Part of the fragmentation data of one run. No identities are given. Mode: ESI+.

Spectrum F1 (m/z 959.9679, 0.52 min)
strong (>30%): 959.9752
medium (5-30%): 957.9806 714.6628 274.9850 243.9427 175.1212
weak (<5%): 957.8700 946.0701 882.5676 877.5149 875.5834 872.0239 862.6478 825.9806 813.7058 811.2662 769.2294 753.6045 743.7021 707.8247 674.6646 674.5721 657.1553 647.7355 642.6559 591.7410 561.1682 488.8898 470.2491 454.8813 335.9097 246.9202 167.0554

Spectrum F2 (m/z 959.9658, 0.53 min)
strong (>30%): 959.9575 958.0104
medium (5-30%): 922.0071 878.9767 877.6266 843.9783 825.9797 787.2257 715.7670 713.8240 654.8859 602.9528 601.9387 570.9542 565.9853 469.7572 454.4597 428.9131 355.9195 347.0209 319.9300 226.9171
weak (<5%): 407.1127

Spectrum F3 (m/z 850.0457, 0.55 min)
strong (>30%): 808.0000
medium (5-30%): 850.0399 809.0010 675.9753 655.9686 563.9573 543.9621 523.9709 299.9300 246.9203 245.9356 243.9397 212.9166 153.0058
weak (<5%): 746.6749 544.9653 540.8499 493.9783 451.9554 450.0116 449.9723 436.9301 324.9314 319.9368 317.9322 310.8206 296.9304 283.0168 258.9724 252.9487 250.9219 247.9365 233.9806 182.9742 175.9848 153.9863

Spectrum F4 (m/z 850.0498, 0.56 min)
strong (>30%): 808.0060
medium (5-30%): 850.0535 808.9962 675.9828 451.9534 411.9442 299.9229 248.9181 245.9361 243.9423 185.9484 182.9702 175.9922 139.9893
weak (<5%): 695.9752 677.9764 660.6964 625.6659 586.3552 563.9678 486.9157 414.8904 412.9214 391.9406 366.8191 339.9475 338.9282 335.9414 317.9316 307.9852 287.9932 246.9261 236.9581 181.9854 168.9472 167.9436

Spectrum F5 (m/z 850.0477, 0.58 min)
strong (>30%): 807.9990
medium (5-30%): 809.0045 675.9841 655.9753 563.9610 451.9548 319.9360 248.9180 245.9382 243.9410
weak (<5%): 807.8154 734.2128 680.5092 659.1578 561.8325 524.9205 523.9789 469.9682 467.1497 452.9471 431.9493 391.9389 371.9594 348.9861 317.9313 267.9449 266.9299 256.9761 254.9654 247.9373 246.9231 236.9613 234.9648 162.9595 155.9831 135.0561

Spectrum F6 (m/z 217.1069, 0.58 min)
strong (>30%): 217.1047
medium (5-30%): 198.0489 186.9275 181.0842 172.9556 144.0456 134.9585 111.0446 97.0980 89.0590

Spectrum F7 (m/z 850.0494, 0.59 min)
strong (>30%): 807.9999
medium (5-30%): 850.0371 809.0099 246.9229
weak (<5%): 810.0052 808.8052 693.9998 675.9719 655.9850 563.9620 543.9570 542.6124 523.9561 451.9441 340.9187 339.9461 263.9467 256.9673 245.9339 236.9551 226.9149 222.0708 185.9468

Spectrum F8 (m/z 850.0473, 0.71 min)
strong (>30%): 808.0009
medium (5-30%): 850.0507 808.9945 694.0202 675.9796 655.9757 451.9500 246.9279 245.9355
weak (<5%): 800.3467 795.3868 582.6389 563.9669 558.8424 491.0302 441.9939 431.9483 394.2610 370.9958 359.9475 339.9572 336.9410 319.9167 317.9360 299.9227 256.9665 248.9207 247.9300 244.9238 243.9410 232.9236 227.9267 225.9355 182.9648 175.9781

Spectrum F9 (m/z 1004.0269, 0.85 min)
strong (>30%): 943.9870
medium (5-30%): 970.1811 945.9454 944.9795 941.6827 914.8841 882.8347 881.9483 865.9546 778.7798 730.1846 677.9822 520.8402 448.8090 407.3586 377.8868 328.8215 300.9556 236.9569
weak (<5%): 1001.9713 944.9274 922.0045 899.6194 710.7766 317.9346

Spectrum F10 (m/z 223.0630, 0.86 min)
strong (>30%): 211.9464 188.1213 183.9974 180.9639 177.9827 173.0779 170.9639 159.9675 151.0252 119.0474 118.0430 113.9665 97.9669 92.0570
medium (5-30%): 209.0033 179.8784 177.0549 149.0222 141.9548

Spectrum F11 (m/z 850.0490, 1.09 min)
strong (>30%): 807.9980
medium (5-30%): 850.0563 808.9995 675.9838
weak (<5%): 810.0297 807.8210 695.9910 693.9799 584.0042 563.9837 543.9742 514.9322 431.9517 319.9369 286.9225 246.9186 245.9376 243.9430 227.9353 212.9174 175.9895 157.0092

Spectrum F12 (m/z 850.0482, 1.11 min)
strong (>30%): 808.0035
medium (5-30%): 850.0412 809.0021 246.9239
weak (<5%): 676.9833 675.9836 655.9656 563.9818 317.9302 299.9270 266.9289 245.9392 228.9140 155.9814

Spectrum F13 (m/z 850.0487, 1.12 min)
strong (>30%): 808.0031
medium (5-30%): 850.0445 809.0097 675.9827 543.9584 245.9369 243.9386
weak (<5%): 695.9823 693.9797 676.9670 657.0081 655.9709 583.9755 561.9727 560.9366 451.9540 345.1979 317.9334 315.9430 299.9302 269.9401 238.9610 230.9266 228.9141 212.9179 175.9981

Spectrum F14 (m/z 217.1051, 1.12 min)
strong (>30%): 217.1037
medium (5-30%): 198.1881 193.1251 173.0664 170.9628 135.0821 131.9767 129.9806 89.0590
weak (<5%): 147.9720

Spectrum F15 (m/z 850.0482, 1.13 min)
strong (>30%): 808.0002
medium (5-30%): 850.0499 809.0083 675.9803
weak (<5%): 810.0421 807.9025 693.9894 655.9752 543.9623 452.9354 319.9377 250.9110 248.9166 247.9330 246.9201 245.9436 243.9375 228.9123 210.9238 185.9501 182.9716 180.9744 159.0634

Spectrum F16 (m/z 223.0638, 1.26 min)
strong (>30%): 223.0648 198.1402
medium (5-30%): 216.9684 212.9993 207.0320 197.8013 183.1710 178.1246 177.0903 159.9721 156.9906 149.0248 135.0387 118.9195 114.9333 93.0708 84.9541

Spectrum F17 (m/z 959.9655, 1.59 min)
strong (>30%): 957.9974
medium (5-30%): 959.9766 956.4243 951.0435 940.9714 920.5002 902.0089 901.9498 848.7716 836.6927 826.0809 825.9605 800.7789 784.9734 772.1030 739.7675 737.0873 733.6857 660.8817 658.0018 638.6876 638.0582 601.9343 587.1584 554.3636 445.2170 437.9189 401.0132 362.9593 347.7874 314.8309 282.9625 270.9479 163.0355 125.0239 90.9668

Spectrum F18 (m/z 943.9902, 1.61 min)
strong (>30%): 943.9916
medium (5-30%): 940.9853 697.8173 677.9640 494.7921 457.1242 336.9372 326.8701 158.9639 104.1063
weak (<5%): 940.9251 931.4543 906.7515 802.8276 776.0070 744.6295 725.7596 700.6711 647.8480 536.9180 476.8854 298.0322

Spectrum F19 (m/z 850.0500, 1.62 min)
strong (>30%): 808.0023
medium (5-30%): 850.0447 809.0029 807.9277 675.9780
weak (<5%): 810.0091 563.9755 543.9635 452.9780 254.9794 248.9178 246.9192 245.9361 151.0081

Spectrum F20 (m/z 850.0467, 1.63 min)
strong (>30%): 807.9972
medium (5-30%): 850.0456 809.0063 246.9224 227.9261
weak (<5%): 810.0164 807.9156 675.9877 655.9839 563.9568 563.0439 553.8619 467.9818 456.9648 451.9507 411.9448 359.9457 319.9398 299.9330 289.9481 269.9411 250.9099 245.9389 245.0111 243.9476 242.9328 236.9599 212.9131 164.9581 149.9473

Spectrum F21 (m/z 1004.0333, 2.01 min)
strong (>30%): 943.9854
medium (5-30%): 979.8134 946.0081 944.9803 943.8769 872.0439 789.9119 679.7811 660.8148 597.8225 584.6650 565.9553 494.9269 392.7611 390.9648 294.8237 132.9853 87.0925
weak (<5%): 966.3577 945.5216 945.3281 935.4401 927.6810 794.5395 680.6667 624.4182 593.9586 450.8247

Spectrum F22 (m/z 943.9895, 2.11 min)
strong (>30%): 943.9898
medium (5-30%): 677.9681 607.8694 469.8430 458.4301 337.1938 232.9192 227.9193
weak (<5%): 942.2786 942.2395 936.3931 923.8510 870.7793 851.6105 828.4959 776.7812 768.7288 761.4268 720.8420 719.6187 677.3818 670.8831 573.7555 545.9208 525.8398 512.7370 492.8737 468.4033 418.8718 400.9428 376.7935 300.1685 256.8832 238.2287 132.9857 125.0258

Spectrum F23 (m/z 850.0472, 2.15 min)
strong (>30%): 808.0011
medium (5-30%): 850.0428 809.0023 675.9680 246.9235 245.9403
weak (<5%): 810.0478 807.9222 695.9867 655.9682 563.9683 543.9539 357.9481 336.9059 319.9254 299.9297 292.1151 287.9243 243.9474 164.9613

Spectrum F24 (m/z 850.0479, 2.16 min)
strong (>30%): 807.9985
medium (5-30%): 850.0540 809.9971 809.0120 243.9440
weak (<5%): 694.9972 675.9915 654.6416 583.9767 563.9729 552.0024 451.9497 429.9456 383.9502 359.9431 337.9503 317.9597 299.9276 271.9415 248.9108 245.9435 225.9304 174.0024

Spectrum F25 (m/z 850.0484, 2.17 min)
strong (>30%): 807.9977
medium (5-30%): 809.0004 675.9829
weak (<5%): 808.9334 693.9910 655.9759 642.5139 635.9753 543.9667 358.9221 319.9343 308.9686 258.9538 247.9360 246.9193 241.9474 175.9903

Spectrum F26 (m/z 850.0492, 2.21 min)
strong (>30%): 807.9979
medium (5-30%): 850.0579 809.0007 694.0137 675.9705 655.9656 245.9388 234.9664 183.9562 175.9939
weak (<5%): 812.9240 738.7226 680.0493 676.9898 554.7804 431.9508 393.1146 359.9371 357.9497 348.9880 299.9224 282.9244 270.9215 247.9383 246.9259 243.9416 236.9638 228.9204 228.8895 218.9697 207.9632 196.0275 185.9459 179.9865 175.0040 156.9848

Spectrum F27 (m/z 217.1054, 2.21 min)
strong (>30%): 217.1049
medium (5-30%): 211.0223 183.0261 172.9967 164.9900
weak (<5%): 201.1175 184.0761

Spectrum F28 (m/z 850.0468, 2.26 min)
strong (>30%): 808.0002
medium (5-30%): 850.0547 809.0184 675.9795 655.9749 583.9725 563.9606 248.9167 243.9382
weak (<5%): 810.0065 808.9356 808.0950 735.8731 703.7924 697.9655 581.9326 471.9631 451.9586 432.9412 430.9417 340.9232 339.9354 324.9371 322.9361 321.9205 320.9233 318.9341 299.9243 263.9482 256.9661 247.9315 246.9115 245.9346 234.9559 228.9064 227.9618

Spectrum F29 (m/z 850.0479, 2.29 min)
strong (>30%): 808.0024
medium (5-30%): 850.0500 808.9993 693.9907 675.9875
weak (<5%): 810.0121 620.9412 467.1651 407.8920 337.9424 320.9190 319.0114 297.9666 248.9115 245.9349 234.9659 232.9204 182.9788 173.9924 153.0191 151.0067 106.9687

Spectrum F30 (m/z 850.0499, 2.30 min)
strong (>30%): 808.0007
medium (5-30%): 850.0466 808.9995 677.9819 676.9805 675.9771 671.3338 662.1451 656.0006 609.4957 563.9692 433.9433 320.9322 317.9385 266.9349 246.9228 245.9377 244.9266 241.9507 236.9639 210.9207 175.9904 76.0187
weak (<5%): 694.0001 656.9640 575.0082 515.1129 482.7665 451.9521 374.4134 339.9419 297.9373 273.0064 251.9161 237.9693 126.0523

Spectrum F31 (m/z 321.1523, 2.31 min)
strong (>30%): 321.1537
medium (5-30%): 303.1377 295.9603 261.0826 257.2447 243.0519 228.9602 153.0015 118.9812 111.1161 107.0687
weak (<5%): 319.1904 303.1972 301.1167 273.9136 270.1223 268.8560 236.9714 215.0551 203.0248

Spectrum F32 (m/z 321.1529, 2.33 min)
strong (>30%): 321.1527 303.1399
medium (5-30%): 319.2606 319.1916 319.1250 317.9927 287.0198 275.1436 261.9711 232.9706 207.9532 138.1360 97.0278
weak (<5%): 304.1455 245.0537

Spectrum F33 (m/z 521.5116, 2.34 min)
strong (>30%): 507.4987 498.4901 451.4958
medium (5-30%): 516.5187 511.3174 508.0041 499.0103 498.7248 490.9040 461.3957 460.5087 460.4649 460.3579 453.4749 453.3039 452.0011 426.0830 404.9644 370.1473 364.7044 349.0125 345.2027 337.2003 336.1077 317.0858 301.8963 300.0694 276.9426 269.9222 229.9192 192.0040 158.9657 153.0633 146.1255 133.9801 132.9299

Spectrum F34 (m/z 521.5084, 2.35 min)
strong (>30%): 507.4992 498.4942 451.4945
medium (5-30%): 516.5005 509.9960 508.1512 508.0075 502.9818 502.0546 498.7108 480.4955 460.9300 460.4920 452.9547 451.9955 448.1943 442.9903 442.4980 433.8397 425.8125 418.1078 406.9916 404.4898 400.8763 375.9499 283.2451 263.1676 250.9550 247.9315 245.9393 236.1585 235.0902 191.0351 167.0547 140.9687 80.9450

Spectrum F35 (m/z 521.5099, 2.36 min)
strong (>30%): 507.9905 507.4993 498.4871 460.4997 451.4974 442.4793 395.4830
medium (5-30%): 508.1960 508.0464 504.1480 499.0028 497.0197 490.8235 455.1936 451.9945 436.1638 431.9508 404.4946 402.4939 386.4695 341.9397 341.2212 339.9442 321.9827 288.9729 250.1836 249.9245 249.0009 247.9330 242.9003 241.1117 240.0961 168.9771 168.9451 157.0097 139.9338

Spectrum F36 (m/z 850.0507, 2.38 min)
strong (>30%): 808.0004
medium (5-30%): 850.0386 808.9965 675.9809 299.9301 243.9407
weak (<5%): 818.3507 810.0015 774.9124 655.9672 563.9880 543.9658 526.0391 512.0170 460.1605 451.9448 412.0602 388.9859 373.0461 369.9347 359.9509 348.9758 337.9633 329.9793 317.9319 255.0043 248.9189 247.9402 245.9364 238.9563 212.9137 198.9086 196.9921 127.9889 125.9895 77.9717

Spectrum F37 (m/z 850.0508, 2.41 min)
strong (>30%): 808.0005
medium (5-30%): 850.0460 808.9962 675.9792 563.9718 471.9587 317.9405 299.9315 251.9743 248.9186 245.9393 234.9729 228.9099 227.9261
weak (<5%): 846.1854 808.3214 807.8224 693.9890 589.8821 583.9706 543.9383 523.9522 465.1758 456.9593 451.9414 439.0602 411.9828 411.9444 409.0771 271.1659 229.9263 228.9380 210.9219 175.9868 155.9809 149.9523

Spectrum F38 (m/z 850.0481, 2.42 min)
strong (>30%): 808.0031
medium (5-30%): 850.0442 809.0144 675.9849 563.9774 431.9476 319.9407 246.9226 245.9365 244.9240 243.9404
weak (<5%): 826.2911 820.2182 810.0193 790.9723 728.7676 724.8028 695.9752 694.0097 655.9668 605.6463 561.9783 541.9898 485.1482 471.9638 389.0753 371.9610 350.8588 299.9310 276.9739 263.9482 256.9606 255.9864 231.9180 228.9041 222.9880

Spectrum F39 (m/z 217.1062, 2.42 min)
strong (>30%): 217.1051
medium (5-30%): 203.9486 198.1553 188.9688 145.0773 123.0229 118.9154 113.9625
weak (<5%): 165.0002

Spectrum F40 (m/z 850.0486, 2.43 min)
strong (>30%): 807.9993
medium (5-30%): 850.0396 809.0081 675.9884 655.9614
weak (<5%): 817.2476 808.3964 789.9670 695.9810 694.0070 676.9875 624.8770 563.9699 502.8314 452.9413 451.9651 424.1590 350.7885 325.0877 320.9391 319.9419 315.9348 313.2536 299.9225 271.9268 254.9727 247.9401 244.9261 243.9447 237.9777 230.9283 212.9256 168.9684 167.9387 164.9657 153.0034

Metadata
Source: Homo sapiens
Acquired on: maXis
This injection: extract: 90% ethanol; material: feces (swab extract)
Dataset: AMG 500 09202016
Repository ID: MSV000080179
